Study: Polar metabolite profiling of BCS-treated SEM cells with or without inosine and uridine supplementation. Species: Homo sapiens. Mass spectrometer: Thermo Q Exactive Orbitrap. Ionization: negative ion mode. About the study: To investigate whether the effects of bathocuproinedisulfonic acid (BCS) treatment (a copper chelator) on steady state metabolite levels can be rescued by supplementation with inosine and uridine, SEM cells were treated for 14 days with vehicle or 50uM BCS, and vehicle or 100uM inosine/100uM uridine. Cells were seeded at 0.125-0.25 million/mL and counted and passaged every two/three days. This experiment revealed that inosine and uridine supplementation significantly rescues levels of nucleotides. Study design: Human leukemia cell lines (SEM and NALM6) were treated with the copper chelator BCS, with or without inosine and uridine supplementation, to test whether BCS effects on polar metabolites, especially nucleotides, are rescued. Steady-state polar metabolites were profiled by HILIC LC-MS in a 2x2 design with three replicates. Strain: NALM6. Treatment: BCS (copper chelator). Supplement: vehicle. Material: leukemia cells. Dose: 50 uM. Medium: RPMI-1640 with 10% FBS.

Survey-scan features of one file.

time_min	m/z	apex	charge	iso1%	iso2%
2.04	420.033	2.4e6	-	-	-
2.06	847.005	1.0e8	1	41	26
2.06	408.981	6.3e6	1	19	17
2.06	94.114	5.0e6	-	-	-
2.06	423.020	2.6e6	-	-	-
2.06	766.544	2.6e6	1	47	-
2.06	151.982	2.4e6	-	-	-
2.06	832.987	2.3e6	-	-	-
2.06	94.226	1.7e6	-	-	-
2.08	155.994	5.8e6	-	-	-
2.08	335.009	5.6e6	1	22	18
2.08	275.979	3.2e6	-	-	-
2.08	378.986	2.5e6	-	-	-
2.08	212.003	1.9e6	-	-	-
2.10	259.984	1.9e6	-	-	-
2.10	152.986	1.8e6	-	-	-
2.14	157.125	4.2e6	1	12	-
2.16	192.050	3.0e6	1	19	-
2.16	333.091	2.4e6	1	19	-
2.16	143.109	1.8e6	-	-	-
2.18	374.245	2.1e6	1	34	-
2.20	242.177	1.2e7	1	18	-
2.22	364.990	3.6e6	-	-	-
2.25	228.161	3.1e6	-	-	-
2.31	214.146	1.7e6	-	-	-
2.35	258.008	2.7e6	1	10	-
2.35	274.003	2.1e6	-	-	-
2.39	135.058	1.4e7	1	8	1
2.41	703.999	4.1e6	1	35	19
2.43	155.987	9.1e6	1	6	32
2.43	236.003	4.1e6	1	11	6
2.43	192.014	2.2e6	1	10	-
2.43	277.029	1.9e6	1	14	-
2.43	129.057	1.9e6	1	9	-
2.43	199.976	1.8e6	-	-	-
2.46	259.031	1.0e7	2	29	-
2.56	381.981	1.8e6	-	-	-
2.66	646.987	5.6e6	1	32	14
2.69	222.982	1.9e6	-	-	-
2.75	148.995	7.5e6	-	-	-
2.75	138.987	2.1e6	-	-	-
2.75	366.970	1.8e6	-	-	-
2.75	121.031	1.7e6	1	8	-
2.77	178.993	1.3e7	1	8	5
2.81	122.992	4.0e6	-	-	-
2.85	110.992	7.3e6	-	-	-
2.85	126.970	6.3e6	-	-	-
2.91	458.909	1.3e7	1	17	19
2.93	854.887	1.8e6	-	-	-
2.96	94.981	3.1e6	-	-	-
2.98	426.937	2.6e8	1	17	12
2.98	122.992	1.6e7	-	-	-
2.98	292.964	1.2e7	1	13	13
2.98	365.975	9.6e6	1	13	-
3.00	228.951	1.2e7	1	9	-
3.00	338.958	7.9e6	-	-	-
3.00	291.957	2.1e6	-	-	-
3.02	170.959	2.0e6	-	-	-
3.04	142.964	3.5e6	-	-	-
3.04	823.916	3.2e6	1	75	-
3.06	106.997	1.7e6	-	-	-
3.08	184.962	7.1e7	1	6	9
3.10	382.947	3.6e6	1	21	-
3.10	492.932	3.2e6	-	-	-
3.10	136.005	2.4e6	-	-	-
3.10	258.004	1.8e6	-	-	-
3.12	110.992	3.6e7	-	-	-
3.12	822.913	7.1e6	-	-	-
3.14	154.964	2.9e7	1	7	13
3.14	126.970	1.2e7	1	11	-
3.16	289.954	3.1e6	-	-	-
3.16	258.008	2.8e6	-	-	-
3.16	94.996	1.8e6	-	-	-
3.17	410.960	3.5e6	-	-	-
3.17	395.015	2.2e6	-	-	-
3.19	106.997	3.2e6	-	-	-
3.19	123.010	2.9e6	-	-	-
3.19	394.923	2.1e6	-	-	-
3.23	153.990	2.1e6	-	-	-
3.25	94.996	3.0e6	-	-	-
3.27	277.944	2.4e6	-	-	-
3.27	257.939	1.9e6	-	-	-
3.29	106.997	3.0e6	-	-	-
3.29	381.970	2.3e6	-	-	-
3.29	198.015	1.8e6	-	-	-
3.31	153.994	1.2e7	-	-	-
3.31	82.996	3.3e6	-	-	-
3.31	152.985	2.6e6	-	-	-
3.33	257.868	5.2e6	-	-	-
3.33	138.992	2.6e6	-	-	-
3.33	262.983	2.5e6	-	-	-
3.35	151.982	6.7e6	-	-	-
3.35	87.996	3.1e6	-	-	-
3.38	94.996	5.6e6	-	-	-
3.38	306.967	3.0e6	-	-	-
3.38	278.984	1.9e6	-	-	-
3.40	110.992	5.1e7	-	-	-
3.40	124.995	1.2e7	-	-	-
3.40	257.875	4.8e6	-	-	-
3.40	173.008	1.7e6	-	-	-
3.42	258.095	5.3e6	-	-	-
3.42	394.761	3.6e6	-	-	-
3.42	257.951	2.4e6	-	-	-
3.44	229.959	6.6e6	-	-	-
3.46	107.992	8.8e6	-	-	-
3.46	188.985	2.6e6	-	-	-
3.46	88.107	1.9e6	-	-	-
3.48	87.885	1.3e7	-	-	-
3.48	258.088	4.0e6	-	-	-
3.48	164.019	2.3e6	-	-	-
3.48	395.015	1.9e6	-	-	-
3.50	129.021	4.8e6	-	-	-
3.50	176.985	2.0e6	-	-	-
3.52	138.981	2.7e6	-	-	-
3.52	261.990	2.2e6	-	-	-
3.52	205.983	1.7e6	-	-	-
3.54	111.996	3.8e6	-	-	-
3.54	154.995	2.0e6	-	-	-
3.58	164.990	3.4e6	-	-	-
3.58	153.990	2.5e6	-	-	-
3.58	273.969	1.9e6	-	-	-
3.58	259.963	1.7e6	-	-	-
3.60	258.091	7.8e6	-	-	-
3.60	257.869	7.6e6	-	-	-
3.61	122.992	5.8e7	-	-	-
3.61	168.985	9.8e6	-	-	-
3.61	106.997	4.6e6	-	-	-
3.61	246.985	2.3e6	-	-	-
3.63	87.997	4.9e6	-	-	-
3.63	352.981	3.1e6	-	-	-
3.63	200.014	2.4e6	-	-	-
3.63	258.023	1.9e6	-	-	-
3.65	204.979	8.3e6	-	-	-
3.65	258.999	2.8e6	-	-	-
3.67	261.981	2.7e7	-	-	-
3.67	257.954	4.8e6	-	-	-
3.69	153.994	1.7e7	1	16	-
3.69	175.487	4.1e6	-	-	-
3.69	121.001	2.8e6	-	-	-
3.71	110.992	5.8e7	-	-	-
3.73	395.015	3.1e6	-	-	-
3.73	152.986	2.3e6	-	-	-
3.75	258.008	4.8e6	-	-	-
3.75	257.959	4.3e6	-	-	-
3.75	202.988	3.1e6	-	-	-
3.75	353.974	2.8e6	-	-	-
3.75	394.923	2.7e6	-	-	-
3.77	139.991	3.2e7	1	9	-
3.77	140.983	2.3e7	-	-	-
3.77	215.995	7.4e6	-	-	-
3.77	243.985	3.1e6	-	-	-
3.79	138.021	2.6e7	-	-	-
3.79	227.005	2.1e7	1	10	-
3.79	201.022	4.5e6	-	-	-
3.79	212.985	4.3e6	-	-	-
3.79	262.988	4.0e6	-	-	-
3.79	189.980	2.7e6	-	-	-
3.81	257.996	2.3e7	-	-	-
3.81	277.975	7.5e6	-	-	-
3.81	212.018	3.4e6	-	-	-
3.81	395.994	3.1e6	-	-	-
3.81	88.106	2.7e6	-	-	-
3.83	139.987	4.0e6	-	-	-
3.83	138.993	3.3e6	-	-	-
3.83	153.990	3.1e6	-	-	-
3.83	229.016	2.6e6	-	-	-
3.84	306.967	4.3e6	-	-	-
3.84	123.988	3.5e6	-	-	-
3.84	234.970	3.2e6	-	-	-
3.86	275.979	6.8e7	-	-	-
3.86	122.992	5.6e7	1	8	-
3.86	303.974	5.0e7	-	-	-
3.86	257.967	2.3e7	-	-	-
3.86	257.993	2.0e7	-	-	-
3.86	257.875	6.2e6	-	-	-
3.86	257.955	5.3e6	-	-	-
3.86	94.996	5.3e6	-	-	-
3.86	394.915	3.4e6	-	-	-
3.88	260.987	2.6e7	-	-	-
3.88	258.000	8.6e6	-	-	-
3.88	258.004	5.4e6	-	-	-
3.88	394.756	4.7e6	-	-	-
3.90	231.990	3.0e7	-	-	-
3.90	244.974	9.7e6	-	-	-
3.90	151.982	8.3e6	-	-	-
3.90	189.993	3.6e6	-	-	-
3.90	258.024	2.8e6	-	-	-
3.90	207.983	2.4e6	-	-	-
3.90	200.984	2.3e6	-	-	-
3.90	138.969	2.0e6	-	-	-
3.92	152.990	2.3e8	1	7	-
3.92	199.011	1.8e7	-	-	-
3.92	352.971	1.6e7	-	-	-
3.92	171.989	8.6e6	-	-	-
3.92	124.000	6.7e6	-	-	-
3.92	305.978	2.3e6	-	-	-
3.92	229.999	1.8e6	-	-	-
3.94	307.004	3.6e6	-	-	-
3.94	139.031	1.7e6	-	-	-
3.96	262.983	3.6e6	-	-	-
